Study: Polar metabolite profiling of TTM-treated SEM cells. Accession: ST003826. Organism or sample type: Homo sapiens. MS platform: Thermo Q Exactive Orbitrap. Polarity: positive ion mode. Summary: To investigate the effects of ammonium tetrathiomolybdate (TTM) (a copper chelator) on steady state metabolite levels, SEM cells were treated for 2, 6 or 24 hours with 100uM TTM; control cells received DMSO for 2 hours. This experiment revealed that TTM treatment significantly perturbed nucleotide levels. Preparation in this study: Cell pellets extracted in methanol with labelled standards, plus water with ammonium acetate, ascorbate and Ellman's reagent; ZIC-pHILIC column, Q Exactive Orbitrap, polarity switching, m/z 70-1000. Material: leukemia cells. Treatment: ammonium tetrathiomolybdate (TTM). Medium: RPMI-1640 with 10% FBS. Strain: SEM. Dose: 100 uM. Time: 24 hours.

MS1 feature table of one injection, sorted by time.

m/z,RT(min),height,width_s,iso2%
457.305,8.97,2.5e5,154,-
470.152,8.97,2.3e5,21,-
686.100,8.97,1.8e5,10,-
171.062,8.97,1.8e5,21,-
171.041,8.97,1.7e5,13,-
145.061,8.97,1.2e5,14,-
176.140,8.97,1.1e5,24,-
203.056,8.99,1.2e5,8,-
110.027,9.01,2.6e5,10,-
303.091,9.01,1.7e5,17,-
389.049,9.01,1.6e5,28,-
103.131,9.01,1.3e5,6,-
130.044,9.01,1.3e5,7,-
202.055,9.01,1.1e5,7,-
153.030,9.03,2.9e5,14,-
366.059,9.03,2.8e5,12,-
123.092,9.03,1.2e5,29,-
344.077,9.04,4.7e5,9,-
313.096,9.04,2.7e5,18,-
458.103,9.04,1.6e5,9,-
502.067,9.04,1.4e5,16,-
497.163,9.04,1.4e5,10,-
301.115,9.04,1.4e5,6,-
143.082,9.04,1.0e5,9,-
315.072,9.06,7.1e5,28,-
183.041,9.06,6.5e5,14,-
148.074,9.06,5.5e5,14,-
148.004,9.06,2.8e5,16,-
295.114,9.06,2.0e5,34,-
167.049,9.06,1.9e5,12,-
243.062,9.06,1.9e5,31,-
155.088,9.06,1.5e5,21,-
169.986,9.06,1.4e5,15,-
193.061,9.06,1.4e5,22,-
79.022,9.06,1.2e5,22,-
205.130,9.08,7.0e5,15,-
169.059,9.08,4.5e5,13,-
370.135,9.08,4.1e5,30,-
398.167,9.08,2.3e5,24,-
98.097,9.08,2.1e5,46,-
480.085,9.08,2.1e5,10,-
131.047,9.08,2.0e5,14,-
313.144,9.08,2.0e5,147,-
295.212,9.08,1.8e5,50,-
462.126,9.08,1.0e5,17,-
396.151,9.12,3.8e5,28,-
179.036,9.12,1.5e5,32,-
225.055,9.12,1.4e5,9,-
163.076,9.12,1.3e5,12,-
482.407,9.12,1.1e5,15,-
393.104,9.14,3.7e5,35,-
473.122,9.16,5.3e5,13,-
260.088,9.16,1.5e5,12,-
128.144,9.16,1.2e5,12,-
117.114,9.18,6.1e5,38,-
365.107,9.18,5.5e5,19,-
116.035,9.18,4.1e5,13,-
87.056,9.18,4.0e5,14,-
238.072,9.18,1.7e5,22,-
322.078,9.18,1.3e5,19,-
286.250,9.18,1.2e5,14,-
197.056,9.18,9.5e4,13,-
316.103,9.20,8.5e5,20,-
371.043,9.20,4.6e5,50,-
347.060,9.20,3.1e5,17,-
483.147,9.20,1.2e5,8,-
333.108,9.20,1.2e5,24,-
171.049,9.20,1.0e5,13,-
285.070,9.22,2.5e5,13,-
226.083,9.22,1.4e5,15,-
134.065,9.24,2.2e5,13,-
122.060,9.24,1.1e5,16,-
245.077,9.26,5.8e5,31,-
438.126,9.26,3.8e5,37,-
360.151,9.26,2.6e5,25,-
361.184,9.26,2.3e5,16,-
299.125,9.26,2.3e5,17,-
140.071,9.26,1.5e5,16,-
277.056,9.26,1.3e5,12,-
513.158,9.26,1.0e5,6,-
456.136,9.30,1.7e5,25,-
303.071,9.30,1.2e5,14,-
403.086,9.31,5.9e5,29,-
327.072,9.31,4.7e5,21,-
247.045,9.31,3.1e5,12,-
265.115,9.31,2.7e5,16,-
136.022,9.31,1.4e5,49,-
287.097,9.33,2.3e5,13,-
403.136,9.33,1.6e5,35,-
162.009,9.33,1.4e5,25,-
176.056,9.33,1.4e5,9,-
299.077,9.33,1.3e5,16,-
326.157,9.33,1.0e5,21,-
406.136,9.33,1.0e5,13,-
450.126,9.33,1.0e5,10,-
287.077,9.33,1.0e5,10,-
433.097,9.35,3.2e5,32,-
87.044,9.35,2.4e5,17,-
426.162,9.35,2.3e5,17,-
236.125,9.35,2.2e5,13,-
